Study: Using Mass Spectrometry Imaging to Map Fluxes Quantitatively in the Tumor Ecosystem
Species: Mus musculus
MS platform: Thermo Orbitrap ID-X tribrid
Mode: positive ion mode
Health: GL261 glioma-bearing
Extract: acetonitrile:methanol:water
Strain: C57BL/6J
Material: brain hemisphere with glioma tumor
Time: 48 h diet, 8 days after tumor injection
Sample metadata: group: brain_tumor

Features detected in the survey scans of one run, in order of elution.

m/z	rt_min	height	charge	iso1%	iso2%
424.003	7.74	3.4e3	-	-	-
78.009	7.74	2.7e3	-	-	-
408.029	7.78	1.9e4	-	-	-
106.086	7.78	1.0e4	-	-	-
89.115	7.78	6.8e3	-	-	-
145.985	7.78	4.6e3	-	-	-
152.082	7.78	4.2e3	-	-	-
158.081	7.78	3.6e3	-	-	-
352.117	7.78	3.1e3	-	-	-
269.107	7.78	2.5e3	-	-	-
121.966	7.81	1.4e4	-	-	-
538.083	7.81	1.0e4	-	-	-
102.055	7.81	7.1e3	-	-	-
133.063	7.81	5.2e3	-	-	-
232.140	7.81	4.1e3	-	-	-
565.973	7.81	3.5e3	-	-	-
323.037	7.81	3.2e3	-	-	-
98.984	7.84	7.4e3	-	-	-
123.964	7.84	5.7e3	-	-	-
157.074	7.84	3.7e3	-	-	-
300.891	7.84	3.1e3	-	-	-
124.039	7.84	3.0e3	-	-	-
106.086	7.87	1.2e4	-	-	-
426.992	7.87	1.1e4	-	-	-
89.060	7.87	5.7e3	-	-	-
145.097	7.87	5.4e3	-	-	-
132.056	7.87	5.3e3	-	-	-
667.229	7.87	4.6e3	-	-	-
283.019	7.91	3.9e4	-	-	-
243.074	7.91	2.8e4	-	-	-
299.085	7.91	2.8e4	1	10	-
98.984	7.91	2.3e4	-	-	-
375.115	7.91	1.8e4	-	-	-
220.925	7.91	1.3e4	-	-	-
128.953	7.91	1.3e4	-	-	-
339.014	7.91	1.1e4	-	-	-
360.996	7.91	9.5e3	-	-	-
303.032	7.91	8.9e3	-	-	-
278.125	7.91	7.7e3	-	-	-
188.070	7.91	7.1e3	-	-	-
684.256	7.91	6.9e3	-	-	-
103.075	7.91	6.7e3	-	-	-
260.076	7.91	5.9e3	-	-	-
160.097	7.91	5.4e3	-	-	-
278.101	7.91	5.4e3	-	-	-
330.073	7.91	4.5e3	-	-	-
290.098	7.91	4.2e3	-	-	-
171.096	7.91	3.6e3	-	-	-
93.045	7.94	3.8e4	-	-	-
710.078	7.94	2.0e4	-	-	-
265.056	7.94	1.6e4	-	-	-
90.091	7.94	1.6e4	-	-	-
145.134	7.94	1.5e4	-	-	-
103.131	7.94	1.5e4	-	-	-
277.096	7.94	1.2e4	-	-	-
305.001	7.94	1.1e4	-	-	-
132.102	7.94	9.5e3	-	-	-
681.950	7.94	9.4e3	-	-	-
123.964	7.94	8.6e3	-	-	-
131.118	7.94	7.6e3	-	-	-
91.054	7.94	5.5e3	-	-	-
689.211	7.94	5.4e3	-	-	-
97.991	7.94	4.5e3	-	-	-
298.902	7.94	3.8e3	-	-	-
321.051	7.94	3.8e3	-	-	-
116.037	7.94	2.8e3	-	-	-
287.038	7.94	2.6e3	-	-	-
83.060	7.97	5.4e4	-	-	-
127.073	7.97	3.9e4	-	-	-
123.055	7.97	3.1e4	-	-	-
529.985	7.97	2.6e4	-	-	-
104.037	7.97	2.0e4	-	-	-
124.087	7.97	1.6e4	-	-	-
93.040	7.97	1.6e4	-	-	-
130.159	7.97	1.6e4	-	-	-
203.086	7.97	1.6e4	-	-	-
263.087	7.97	1.4e4	-	-	-
710.221	7.97	1.4e4	-	-	-
529.972	7.97	1.3e4	-	-	-
357.123	7.97	1.1e4	-	-	-
121.086	7.97	1.0e4	-	-	-
111.055	7.97	8.4e3	-	-	-
242.637	7.97	7.6e3	-	-	-
551.967	7.97	7.6e3	-	-	-
567.970	7.97	6.7e3	-	-	-
130.086	7.97	5.4e3	-	-	-
125.107	7.97	4.5e3	-	-	-
138.066	7.97	3.7e3	-	-	-
82.053	7.97	3.4e3	-	-	-
97.076	7.97	2.7e3	-	-	-
102.127	8.00	5.1e4	-	-	-
234.077	8.00	3.1e4	-	-	-
213.073	8.00	2.2e4	-	-	-
128.954	8.00	1.8e4	-	-	-
190.107	8.00	1.6e4	-	-	-
621.444	8.00	1.3e4	-	-	-
83.060	8.00	9.0e3	-	-	-
164.930	8.00	6.1e3	-	-	-
621.569	8.00	5.8e3	-	-	-
261.121	8.00	5.2e3	-	-	-
